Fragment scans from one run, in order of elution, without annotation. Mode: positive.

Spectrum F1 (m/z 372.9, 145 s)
| m/z | rel. int. |
|---|---|
| 94.1 | 50 |
| 97.4 | 34 |
| 167.0 | 31 |
| 194.9 | 8 |
| 196.9 | 36 |
| 201.6 | 18 |
| 209.9 | 35 |
| 212.9 | 31 |
| 228.9 | 44 |
| 234.9 | 36 |
| 236.9 | 41 |
| 254.9 | 32 |
| 267.9 | 43 |
| 272.9 | 48 |
| 284.9 | 34 |
| 285.4 | 23 |
| 289.1 | 35 |
| 301.9 | 23 |
| 317.8 | 27 |
| 318.9 | 29 |
| 319.9 | 34 |
| 320.9 | 37 |
| 336.9 | 65 |
| 338.9 | 32 |
| 339.2 | 12 |
| 346.9 | 42 |
| 352.9 | 41 |
| 354.9 | 100 |
| 355.4 | 17 |
| 355.9 | 57 |
| 356.9 | 68 |
| 357.9 | 53 |
| 362.9 | 32 |
| 372.9 | 27 |

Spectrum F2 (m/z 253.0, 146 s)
| m/z | rel. int. |
|---|---|
| 55.4 | 13 |
| 78.1 | 17 |
| 102.8 | 13 |
| 106.6 | 18 |
| 111.1 | 13 |
| 122.0 | 14 |
| 127.9 | 17 |
| 128.8 | 14 |
| 139.0 | 12 |
| 156.9 | 13 |
| 157.0 | 26 |
| 160.2 | 19 |
| 165.4 | 17 |
| 167.9 | 14 |
| 175.0 | 13 |
| 176.5 | 16 |
| 180.9 | 24 |
| 181.9 | 14 |
| 183.9 | 15 |
| 188.1 | 17 |
| 198.9 | 59 |
| 199.9 | 13 |
| 200.0 | 12 |
| 200.9 | 16 |
| 201.5 | 12 |
| 208.0 | 12 |
| 208.9 | 15 |
| 214.9 | 14 |
| 216.9 | 77 |
| 221.9 | 13 |
| 227.0 | 13 |
| 231.4 | 12 |
| 234.9 | 100 |
| 235.9 | 20 |
| 246.4 | 13 |
| 253.0 | 21 |

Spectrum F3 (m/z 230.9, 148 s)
| m/z | rel. int. |
|---|---|
| 56.2 | 20 |
| 65.7 | 43 |
| 97.1 | 40 |
| 116.9 | 55 |
| 132.0 | 59 |
| 133.9 | 35 |
| 134.9 | 45 |
| 145.1 | 55 |
| 148.0 | 41 |
| 151.5 | 42 |
| 159.0 | 29 |
| 160.9 | 46 |
| 165.0 | 46 |
| 165.9 | 47 |
| 166.9 | 50 |
| 168.9 | 42 |
| 169.0 | 49 |
| 178.9 | 100 |
| 182.9 | 43 |
| 183.9 | 53 |
| 186.4 | 16 |
| 186.9 | 51 |
| 201.0 | 60 |
| 201.2 | 11 |
| 206.9 | 42 |
| 212.9 | 47 |
| 213.9 | 36 |

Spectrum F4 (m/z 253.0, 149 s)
| m/z | rel. int. |
|---|---|
| 46.7 | 19 |
| 49.3 | 13 |
| 63.5 | 15 |
| 64.0 | 12 |
| 79.4 | 21 |
| 84.5 | 13 |
| 107.0 | 14 |
| 112.9 | 14 |
| 125.3 | 17 |
| 129.0 | 14 |
| 150.9 | 13 |
| 155.0 | 17 |
| 167.9 | 14 |
| 180.9 | 38 |
| 182.0 | 12 |
| 186.9 | 14 |
| 191.9 | 16 |
| 194.9 | 16 |
| 198.2 | 12 |
| 198.9 | 89 |
| 200.9 | 39 |
| 203.9 | 17 |
| 208.9 | 32 |
| 212.4 | 20 |
| 215.9 | 13 |
| 216.9 | 45 |
| 218.9 | 31 |
| 220.1 | 18 |
| 222.9 | 17 |
| 230.9 | 18 |
| 234.9 | 100 |
| 236.0 | 22 |
| 237.0 | 22 |
| 239.9 | 16 |
| 242.9 | 18 |
| 252.8 | 17 |

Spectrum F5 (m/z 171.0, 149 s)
| m/z | rel. int. |
|---|---|
| 61.2 | 32 |
| 77.2 | 48 |
| 116.9 | 100 |
| 116.9 | 50 |
| 117.2 | 9 |
| 123.5 | 27 |
| 125.0 | 38 |
| 134.0 | 11 |
| 134.9 | 35 |
| 136.9 | 43 |
| 144.0 | 47 |
| 153.0 | 37 |
| 171.0 | 20 |

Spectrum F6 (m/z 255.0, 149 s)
| m/z | rel. int. |
|---|---|
| 46.2 | 24 |
| 59.8 | 30 |
| 89.3 | 20 |
| 95.9 | 21 |
| 103.3 | 24 |
| 120.9 | 20 |
| 149.9 | 21 |
| 172.8 | 21 |
| 176.9 | 20 |
| 180.9 | 46 |
| 183.9 | 27 |
| 185.9 | 20 |
| 186.9 | 25 |
| 190.4 | 22 |
| 196.9 | 26 |
| 198.9 | 31 |
| 199.9 | 24 |
| 199.9 | 23 |
| 200.9 | 24 |
| 201.9 | 24 |
| 203.4 | 26 |
| 203.9 | 20 |
| 208.9 | 24 |
| 212.9 | 23 |
| 216.9 | 34 |
| 217.9 | 28 |
| 218.9 | 30 |
| 220.9 | 20 |
| 233.0 | 23 |
| 234.9 | 100 |
| 235.9 | 36 |
| 236.9 | 58 |
| 237.9 | 21 |
| 248.9 | 25 |
| 253.0 | 23 |
| 253.0 | 27 |

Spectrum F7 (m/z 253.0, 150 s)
| m/z | rel. int. |
|---|---|
| 51.5 | 16 |
| 54.1 | 14 |
| 93.5 | 15 |
| 95.3 | 17 |
| 111.0 | 15 |
| 121.0 | 15 |
| 121.3 | 13 |
| 124.2 | 18 |
| 130.9 | 14 |
| 138.9 | 19 |
| 139.0 | 15 |
| 148.0 | 22 |
| 148.9 | 14 |
| 149.2 | 16 |
| 154.9 | 17 |
| 167.9 | 14 |
| 176.9 | 19 |
| 177.9 | 16 |
| 180.9 | 46 |
| 181.9 | 16 |
| 194.7 | 13 |
| 198.9 | 100 |
| 199.9 | 28 |
| 203.9 | 16 |
| 203.9 | 16 |
| 208.6 | 15 |
| 208.9 | 19 |
| 212.9 | 23 |
| 216.9 | 44 |
| 218.9 | 16 |
| 222.9 | 16 |
| 234.9 | 59 |
| 236.0 | 20 |
| 236.0 | 16 |
| 236.9 | 15 |
| 248.9 | 13 |

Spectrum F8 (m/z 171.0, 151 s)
| m/z | rel. int. |
|---|---|
| 88.5 | 25 |
| 88.9 | 31 |
| 89.0 | 43 |
| 91.5 | 26 |
| 98.0 | 10 |
| 116.0 | 40 |
| 116.9 | 100 |
| 125.0 | 55 |
| 125.5 | 32 |
| 134.5 | 35 |
| 134.6 | 11 |
| 134.9 | 64 |
| 136.5 | 33 |
| 137.0 | 43 |
| 143.0 | 45 |
| 153.0 | 6 |
| 164.0 | 45 |
| 171.0 | 58 |

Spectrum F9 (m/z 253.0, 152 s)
| m/z | rel. int. |
|---|---|
| 47.4 | 14 |
| 49.3 | 19 |
| 71.2 | 21 |
| 76.8 | 14 |
| 111.0 | 19 |
| 123.7 | 13 |
| 138.0 | 17 |
| 139.0 | 13 |
| 158.0 | 13 |
| 163.6 | 14 |
| 166.9 | 15 |
| 168.9 | 13 |
| 179.9 | 16 |
| 180.9 | 20 |
| 188.6 | 15 |
| 198.5 | 17 |
| 198.9 | 40 |
| 200.9 | 13 |
| 201.0 | 13 |
| 201.5 | 18 |
| 209.1 | 15 |
| 216.9 | 50 |
| 217.2 | 15 |
| 218.9 | 27 |
| 223.9 | 20 |
| 231.5 | 14 |
| 233.6 | 14 |
| 234.9 | 14 |
| 234.9 | 100 |
| 236.0 | 23 |
| 236.9 | 24 |
| 237.9 | 14 |
| 238.9 | 13 |
| 239.9 | 15 |
| 247.9 | 21 |
| 253.0 | 22 |

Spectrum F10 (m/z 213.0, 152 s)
| m/z | rel. int. |
|---|---|
| 62.1 | 38 |
| 63.4 | 32 |
| 89.0 | 29 |
| 98.0 | 26 |
| 99.0 | 23 |
| 101.4 | 23 |
| 105.0 | 22 |
| 107.0 | 56 |
| 108.0 | 29 |
| 110.2 | 31 |
| 116.0 | 31 |
| 116.9 | 27 |
| 117.0 | 28 |
| 119.3 | 26 |
| 120.0 | 32 |
| 121.6 | 30 |
| 125.0 | 85 |
| 126.0 | 26 |
| 130.9 | 24 |
| 134.0 | 28 |
| 134.5 | 70 |
| 134.9 | 28 |
| 135.0 | 26 |
| 136.9 | 36 |
| 140.4 | 23 |
| 141.0 | 37 |
| 143.0 | 100 |
| 143.5 | 29 |
| 153.0 | 34 |
| 165.9 | 31 |
| 173.0 | 39 |
| 178.9 | 24 |
| 182.9 | 29 |
| 185.1 | 24 |
| 196.9 | 24 |
| 210.0 | 28 |

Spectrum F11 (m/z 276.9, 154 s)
| m/z | rel. int. |
|---|---|
| 47.0 | 56 |
| 79.2 | 38 |
| 93.1 | 46 |
| 94.9 | 53 |
| 116.9 | 58 |
| 134.9 | 100 |
| 137.1 | 40 |
| 153.0 | 49 |
| 156.9 | 48 |
| 162.9 | 81 |
| 163.9 | 42 |
| 171.0 | 44 |
| 176.9 | 42 |
| 178.9 | 38 |
| 182.9 | 53 |
| 191.9 | 57 |
| 194.9 | 37 |
| 195.9 | 36 |
| 198.9 | 48 |
| 199.9 | 27 |
| 208.4 | 50 |
| 210.6 | 36 |
| 212.9 | 53 |
| 213.4 | 53 |
| 216.9 | 40 |
| 224.9 | 56 |
| 233.0 | 39 |
| 235.0 | 59 |
| 236.0 | 60 |
| 236.4 | 58 |
| 237.0 | 49 |
| 238.0 | 46 |
| 254.9 | 36 |
| 258.0 | 32 |
| 259.9 | 58 |
| 272.9 | 43 |

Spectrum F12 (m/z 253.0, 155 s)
| m/z | rel. int. |
|---|---|
| 69.4 | 24 |
| 89.8 | 21 |
| 95.4 | 23 |
| 110.1 | 27 |
| 125.0 | 25 |
| 125.4 | 23 |
| 136.9 | 24 |
| 145.9 | 24 |
| 147.7 | 26 |
| 153.1 | 27 |
| 153.9 | 23 |
| 155.5 | 30 |
| 158.9 | 22 |
| 160.9 | 22 |
| 173.0 | 21 |
| 177.4 | 23 |
| 180.9 | 21 |
| 183.9 | 22 |
| 183.9 | 27 |
| 184.9 | 23 |
| 186.4 | 40 |
| 188.9 | 24 |
| 196.2 | 27 |
| 198.9 | 100 |
| 199.9 | 48 |
| 200.9 | 24 |
| 212.9 | 21 |
| 216.9 | 70 |
| 218.9 | 47 |
| 230.9 | 35 |
| 234.9 | 86 |
| 235.9 | 21 |
| 236.0 | 23 |
| 237.0 | 37 |
| 247.4 | 26 |
| 252.9 | 40 |

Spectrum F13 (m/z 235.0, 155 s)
| m/z | rel. int. |
|---|---|
| 50.9 | 36 |
| 63.8 | 22 |
| 76.1 | 37 |
| 87.3 | 27 |
| 113.7 | 46 |
| 116.9 | 41 |
| 120.4 | 25 |
| 121.0 | 29 |
| 132.9 | 29 |
| 134.9 | 33 |
| 139.0 | 36 |
| 144.0 | 29 |
| 155.6 | 23 |
| 157.0 | 37 |
| 160.9 | 30 |
| 166.0 | 32 |
| 166.9 | 33 |
| 168.9 | 27 |
| 178.9 | 30 |
| 180.9 | 62 |
| 181.9 | 30 |
| 182.9 | 45 |
| 184.9 | 27 |
| 185.9 | 30 |
| 188.9 | 29 |
| 193.9 | 32 |
| 196.9 | 30 |
| 197.9 | 29 |
| 198.9 | 36 |
| 199.9 | 25 |
| 201.0 | 40 |
| 208.9 | 34 |
| 216.0 | 28 |
| 216.9 | 35 |
| 231.9 | 38 |
| 235.0 | 100 |

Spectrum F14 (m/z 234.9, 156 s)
| m/z | rel. int. |
|---|---|
| 67.1 | 36 |
| 72.2 | 38 |
| 74.8 | 41 |
| 77.1 | 49 |
| 83.3 | 35 |
| 96.2 | 54 |
| 105.0 | 44 |
| 112.9 | 35 |
| 123.0 | 36 |
| 145.1 | 39 |
| 153.0 | 44 |
| 155.5 | 38 |
| 164.9 | 36 |
| 169.9 | 45 |
| 176.0 | 40 |
| 181.9 | 41 |
| 182.4 | 37 |
| 183.4 | 39 |
| 183.9 | 67 |
| 192.9 | 36 |
| 194.2 | 43 |
| 194.9 | 40 |
| 197.3 | 45 |
| 198.9 | 79 |
| 200.9 | 67 |
| 204.0 | 52 |
| 208.9 | 41 |
| 208.9 | 58 |
| 216.9 | 53 |
| 218.9 | 44 |
| 219.3 | 38 |
| 222.9 | 40 |
| 228.9 | 40 |
| 230.9 | 50 |
| 233.0 | 36 |
| 234.9 | 100 |

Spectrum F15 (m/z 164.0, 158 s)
| m/z | rel. int. |
|---|---|
| 68.1 | 24 |
| 80.4 | 31 |
| 107.0 | 16 |
| 116.0 | 31 |
| 116.9 | 4 |
| 125.5 | 34 |
| 134.0 | 27 |
| 134.9 | 25 |
| 135.0 | 37 |
| 135.9 | 22 |
| 143.0 | 100 |
| 143.1 | 11 |
| 153.0 | 19 |
| 155.0 | 6 |
| 164.0 | 20 |

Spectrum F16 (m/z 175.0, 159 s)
| m/z | rel. int. |
|---|---|
| 48.1 | 18 |
| 52.8 | 15 |
| 55.1 | 13 |
| 75.9 | 15 |
| 77.3 | 16 |
| 79.3 | 13 |
| 98.0 | 15 |
| 98.5 | 17 |
| 102.9 | 14 |
| 116.0 | 12 |
| 116.5 | 13 |
| 116.9 | 21 |
| 116.9 | 14 |
| 120.9 | 13 |
| 121.0 | 22 |
| 122.9 | 13 |
| 123.0 | 12 |
| 125.0 | 27 |
| 134.0 | 17 |
| 134.9 | 27 |
| 136.9 | 13 |
| 139.0 | 100 |
| 140.0 | 12 |
| 141.0 | 26 |
| 143.0 | 18 |
| 144.0 | 13 |
| 145.9 | 14 |
| 149.0 | 15 |
| 151.0 | 16 |
| 153.0 | 17 |
| 157.0 | 85 |
| 157.0 | 15 |
| 159.0 | 57 |
| 164.0 | 15 |
| 173.0 | 15 |
| 175.0 | 89 |

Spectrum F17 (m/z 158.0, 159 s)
| m/z | rel. int. |
|---|---|
| 97.0 | 15 |
| 107.0 | 30 |
| 107.8 | 6 |
| 109.0 | 18 |
| 109.3 | 6 |
| 116.0 | 25 |
| 116.9 | 23 |
| 118.9 | 10 |
| 120.9 | 10 |
| 125.0 | 15 |
| 125.5 | 17 |
| 126.0 | 10 |
| 134.0 | 17 |
| 134.0 | 100 |
| 134.0 | 4 |
| 134.4 | 3 |
| 134.5 | 21 |
| 134.9 | 15 |
| 136.0 | 17 |
| 138.0 | 14 |
| 139.0 | 23 |
| 143.0 | 16 |
| 153.1 | 7 |

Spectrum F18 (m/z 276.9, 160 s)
| m/z | rel. int. |
|---|---|
| 61.5 | 38 |
| 78.5 | 37 |
| 106.9 | 48 |
| 116.9 | 100 |
| 117.9 | 51 |
| 133.9 | 69 |
| 134.9 | 34 |
| 153.0 | 37 |
| 155.8 | 45 |
| 162.9 | 47 |
| 166.9 | 35 |
| 167.0 | 41 |
| 168.9 | 50 |
| 170.0 | 49 |
| 178.9 | 54 |
| 180.9 | 40 |
| 189.4 | 39 |
| 198.9 | 47 |
| 208.9 | 32 |
| 212.9 | 33 |
| 215.0 | 38 |
| 216.9 | 38 |
| 217.1 | 49 |
| 225.9 | 50 |
| 229.4 | 43 |
| 235.0 | 82 |
| 235.9 | 30 |
| 236.0 | 58 |
| 242.0 | 33 |
| 245.1 | 32 |
| 247.1 | 34 |
| 248.8 | 50 |
| 253.0 | 33 |
| 254.0 | 47 |
| 255.9 | 35 |
| 260.0 | 34 |

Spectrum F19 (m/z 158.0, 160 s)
| m/z | rel. int. |
|---|---|
| 89.0 | 25 |
| 89.5 | 31 |
| 97.0 | 24 |
| 98.0 | 40 |
| 98.5 | 31 |
| 99.0 | 25 |
| 99.7 | 20 |
| 104.8 | 19 |
| 107.0 | 91 |
| 112.0 | 25 |
| 115.5 | 31 |
| 116.0 | 45 |
| 116.5 | 30 |
| 116.8 | 21 |
| 116.9 | 96 |
| 117.0 | 27 |
| 120.9 | 31 |
| 121.0 | 31 |
| 122.0 | 32 |
| 125.0 | 58 |
| 125.5 | 29 |
| 126.0 | 31 |
| 126.0 | 25 |
| 127.5 | 27 |
| 134.0 | 100 |
| 134.9 | 44 |
| 135.5 | 24 |
| 135.9 | 21 |
| 136.9 | 20 |
| 139.0 | 30 |
| 143.0 | 22 |
| 143.0 | 31 |
| 144.0 | 28 |
| 153.0 | 21 |
| 156.0 | 23 |
| 158.0 | 25 |

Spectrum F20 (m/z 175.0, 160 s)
| m/z | rel. int. |
|---|---|
| 49.6 | 33 |
| 56.6 | 31 |
| 62.3 | 23 |
| 67.9 | 25 |
| 69.6 | 33 |
| 77.9 | 28 |
| 91.3 | 36 |
| 103.2 | 35 |
| 106.8 | 36 |
| 107.0 | 38 |
| 116.9 | 29 |
| 120.9 | 36 |
| 121.0 | 34 |
| 123.0 | 33 |
| 123.5 | 24 |
| 125.0 | 37 |
| 127.1 | 31 |
| 128.6 | 32 |
| 130.8 | 42 |
| 132.5 | 25 |
| 134.0 | 59 |
| 134.9 | 61 |
| 136.0 | 30 |
| 136.6 | 29 |
| 136.9 | 31 |
| 138.9 | 27 |
| 138.9 | 60 |
| 140.0 | 33 |
| 140.3 | 37 |
| 141.0 | 34 |
| 143.0 | 44 |
| 147.0 | 36 |
| 157.0 | 100 |
| 159.0 | 26 |
| 164.0 | 40 |
| 175.0 | 44 |

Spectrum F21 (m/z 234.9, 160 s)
| m/z | rel. int. |
|---|---|
| 53.1 | 16 |
| 71.9 | 15 |
| 98.0 | 18 |
| 107.0 | 20 |
| 109.2 | 20 |
| 112.2 | 16 |
| 122.3 | 24 |
| 130.5 | 19 |
| 133.9 | 16 |
| 136.1 | 13 |
| 140.9 | 14 |
| 153.0 | 15 |
| 155.0 | 23 |
| 160.0 | 18 |
| 160.9 | 19 |
| 165.9 | 20 |
| 167.8 | 23 |
| 169.0 | 19 |
| 172.9 | 26 |
| 174.4 | 22 |
| 178.9 | 26 |
| 182.9 | 22 |
| 184.3 | 24 |
| 192.7 | 16 |
| 194.0 | 20 |
| 198.9 | 100 |
| 199.9 | 21 |
| 200.9 | 36 |
| 211.0 | 25 |
| 211.9 | 25 |
| 216.0 | 14 |
| 216.9 | 39 |
| 218.9 | 15 |
| 232.9 | 21 |
| 234.9 | 43 |
| 235.0 | 50 |

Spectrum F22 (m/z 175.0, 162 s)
| m/z | rel. int. |
|---|---|
| 48.2 | 21 |
| 55.4 | 19 |
| 67.8 | 20 |
| 81.2 | 22 |
| 96.5 | 19 |
| 98.0 | 42 |
| 102.4 | 17 |
| 107.0 | 26 |
| 111.6 | 19 |
| 113.0 | 21 |
| 116.9 | 18 |
| 117.9 | 20 |
| 120.9 | 18 |
| 121.0 | 23 |
| 123.0 | 19 |
| 125.0 | 28 |
| 134.0 | 46 |
| 134.9 | 19 |
| 135.0 | 17 |
| 135.0 | 23 |
| 136.0 | 19 |
| 139.0 | 82 |
| 141.0 | 32 |
| 143.0 | 27 |
| 143.5 | 22 |
| 143.9 | 20 |
| 146.0 | 21 |
| 153.0 | 20 |
| 156.8 | 18 |
| 157.0 | 100 |
| 158.0 | 25 |
| 159.0 | 46 |
| 159.1 | 18 |
| 162.5 | 25 |
| 164.0 | 24 |
| 175.0 | 67 |

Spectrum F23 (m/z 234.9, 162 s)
| m/z | rel. int. |
|---|---|
| 57.6 | 20 |
| 58.4 | 27 |
| 88.6 | 19 |
| 101.0 | 17 |
| 102.0 | 26 |
| 112.9 | 30 |
| 120.9 | 25 |
| 134.0 | 38 |
| 149.1 | 25 |
| 155.0 | 24 |
| 160.9 | 21 |
| 166.9 | 25 |
| 167.9 | 24 |
| 168.9 | 27 |
| 175.0 | 27 |
| 176.9 | 50 |
| 180.8 | 28 |
| 180.9 | 25 |
| 181.0 | 24 |
| 186.9 | 24 |
| 189.0 | 20 |
| 194.9 | 36 |
| 198.9 | 98 |
| 200.9 | 18 |
| 201.9 | 18 |
| 204.9 | 20 |
| 206.7 | 28 |
| 208.9 | 22 |
| 212.9 | 18 |
| 216.9 | 21 |
| 217.0 | 49 |
| 217.9 | 22 |
| 219.2 | 14 |
| 223.0 | 22 |
| 233.0 | 28 |
| 234.9 | 100 |

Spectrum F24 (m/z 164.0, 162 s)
| m/z | rel. int. |
|---|---|
| 89.5 | 42 |
| 98.0 | 72 |
| 107.0 | 32 |
| 116.0 | 45 |
| 116.5 | 35 |
| 116.9 | 32 |
| 117.0 | 27 |
| 125.0 | 39 |
| 131.8 | 34 |
| 134.0 | 100 |
| 134.9 | 37 |
| 135.0 | 35 |
| 139.0 | 30 |
| 143.0 | 40 |
| 148.0 | 39 |
| 153.0 | 27 |
| 155.0 | 38 |
| 164.0 | 27 |

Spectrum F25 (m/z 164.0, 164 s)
| m/z | rel. int. |
|---|---|
| 51.6 | 44 |
| 64.7 | 4 |
| 89.0 | 50 |
| 98.0 | 43 |
| 99.0 | 47 |
| 107.0 | 75 |
| 107.7 | 11 |
| 108.0 | 41 |
| 111.9 | 28 |
| 114.4 | 4 |
| 116.0 | 50 |
| 116.9 | 23 |
| 117.0 | 50 |
| 121.8 | 38 |
| 122.4 | 41 |
| 125.0 | 53 |
| 130.1 | 20 |
| 132.9 | 20 |
| 132.9 | 43 |
| 134.0 | 100 |
| 134.9 | 43 |
| 135.0 | 36 |
| 135.0 | 44 |
| 136.9 | 39 |
| 139.0 | 53 |
| 139.0 | 10 |
| 140.9 | 26 |
| 143.0 | 52 |
| 143.3 | 10 |
| 143.5 | 40 |
| 143.5 | 26 |
| 146.0 | 17 |
| 147.4 | 16 |
| 155.5 | 38 |
| 157.0 | 30 |
| 164.0 | 30 |

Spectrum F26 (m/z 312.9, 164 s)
| m/z | rel. int. |
|---|---|
| 47.4 | 44 |
| 124.0 | 50 |
| 156.9 | 32 |
| 159.2 | 25 |
| 187.0 | 28 |
| 203.2 | 42 |
| 212.9 | 34 |
| 212.9 | 29 |
| 213.4 | 32 |
| 214.9 | 37 |
| 216.9 | 37 |
| 223.0 | 43 |
| 224.9 | 39 |
| 227.9 | 31 |
| 246.9 | 45 |
| 254.9 | 38 |
| 258.9 | 75 |
| 258.9 | 100 |
| 259.9 | 36 |
| 260.4 | 44 |
| 260.9 | 39 |
| 261.2 | 47 |
| 263.9 | 36 |
| 268.9 | 28 |
| 269.9 | 45 |
| 276.9 | 64 |
| 276.9 | 72 |
| 277.9 | 26 |
| 279.9 | 37 |
| 291.4 | 57 |
| 294.2 | 25 |
| 294.9 | 92 |
| 295.2 | 35 |
| 299.9 | 28 |
| 300.5 | 27 |
| 312.9 | 36 |

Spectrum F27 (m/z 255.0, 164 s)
| m/z | rel. int. |
|---|---|
| 79.8 | 18 |
| 88.8 | 21 |
| 104.7 | 25 |
| 107.9 | 16 |
| 119.8 | 13 |
| 132.9 | 16 |
| 136.9 | 13 |
| 143.3 | 27 |
| 154.5 | 16 |
| 167.9 | 16 |
| 168.9 | 14 |
| 185.0 | 13 |
| 185.2 | 15 |
| 186.9 | 19 |
| 187.0 | 16 |
| 198.9 | 74 |
| 199.9 | 16 |
| 200.4 | 16 |
| 200.9 | 23 |
| 208.9 | 32 |
| 216.9 | 93 |
| 217.9 | 18 |
| 218.6 | 22 |
| 218.9 | 16 |
| 219.9 | 13 |
| 221.0 | 16 |
| 222.9 | 16 |
| 225.4 | 18 |
| 234.5 | 14 |
| 234.9 | 100 |
| 236.0 | 20 |
| 236.9 | 26 |
| 239.9 | 18 |
| 248.9 | 15 |
| 253.0 | 15 |
| 254.9 | 18 |

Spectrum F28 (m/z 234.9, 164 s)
| m/z | rel. int. |
|---|---|
| 85.8 | 26 |
| 89.0 | 21 |
| 97.7 | 26 |
| 105.0 | 21 |
| 116.9 | 20 |
| 120.0 | 20 |
| 129.2 | 17 |
| 130.9 | 20 |
| 132.9 | 23 |
| 139.0 | 22 |
| 148.4 | 26 |
| 148.5 | 18 |
| 150.9 | 25 |
| 151.0 | 20 |
| 151.9 | 22 |
| 153.5 | 21 |
| 155.0 | 19 |
| 166.9 | 21 |
| 168.9 | 19 |
| 175.0 | 21 |
| 181.0 | 25 |
| 182.9 | 21 |
| 184.9 | 18 |
| 185.9 | 19 |
| 189.9 | 25 |
| 191.0 | 21 |
| 191.9 | 24 |
| 198.9 | 58 |
| 200.9 | 33 |
| 200.9 | 22 |
| 208.9 | 24 |
| 215.0 | 18 |
| 216.9 | 62 |
| 218.9 | 19 |
| 222.9 | 24 |
| 234.9 | 100 |

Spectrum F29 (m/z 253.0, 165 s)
| m/z | rel. int. |
|---|---|
| 58.6 | 15 |
| 66.5 | 20 |
| 72.3 | 15 |
| 98.9 | 16 |
| 123.1 | 13 |
| 148.0 | 16 |
| 152.8 | 14 |
| 152.9 | 14 |
| 154.7 | 16 |
| 157.5 | 15 |
| 164.5 | 14 |
| 175.0 | 16 |
| 180.9 | 15 |
| 181.5 | 16 |
| 183.9 | 15 |
| 193.9 | 19 |
| 193.9 | 19 |
| 194.2 | 15 |
| 194.9 | 15 |
| 198.9 | 60 |
| 199.9 | 16 |
| 200.6 | 14 |
| 200.9 | 61 |
| 204.9 | 18 |
| 209.0 | 14 |
| 211.9 | 16 |
| 212.9 | 18 |
| 214.9 | 14 |
| 216.9 | 66 |
| 220.9 | 15 |
| 230.9 | 19 |
| 235.0 | 100 |
| 236.9 | 14 |
| 237.0 | 15 |
| 238.9 | 17 |
| 253.0 | 26 |

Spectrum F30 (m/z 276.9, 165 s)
| m/z | rel. int. |
|---|---|
| 59.2 | 30 |
| 82.5 | 34 |
| 88.3 | 42 |
| 111.0 | 29 |
| 116.9 | 82 |
| 134.9 | 41 |
| 152.9 | 29 |
| 154.9 | 26 |
| 164.9 | 24 |
| 168.9 | 33 |
| 170.9 | 30 |
| 172.0 | 36 |
| 178.9 | 24 |
| 180.9 | 27 |
| 187.3 | 36 |
| 188.4 | 32 |
| 192.9 | 38 |
| 194.9 | 30 |
| 195.9 | 33 |
| 198.9 | 28 |
| 199.0 | 29 |
| 200.9 | 34 |
| 205.0 | 34 |
| 206.9 | 26 |
| 208.9 | 32 |
| 209.9 | 26 |
| 216.9 | 66 |
| 219.9 | 29 |
| 235.0 | 100 |
| 235.1 | 27 |
| 236.9 | 29 |
| 245.1 | 26 |
| 248.9 | 37 |
| 253.0 | 29 |
| 260.4 | 31 |
| 261.9 | 25 |

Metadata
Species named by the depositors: Actinomyces
Mass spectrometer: maXis
Data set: ICBG Stuffs Upload
Keywords: proteomics
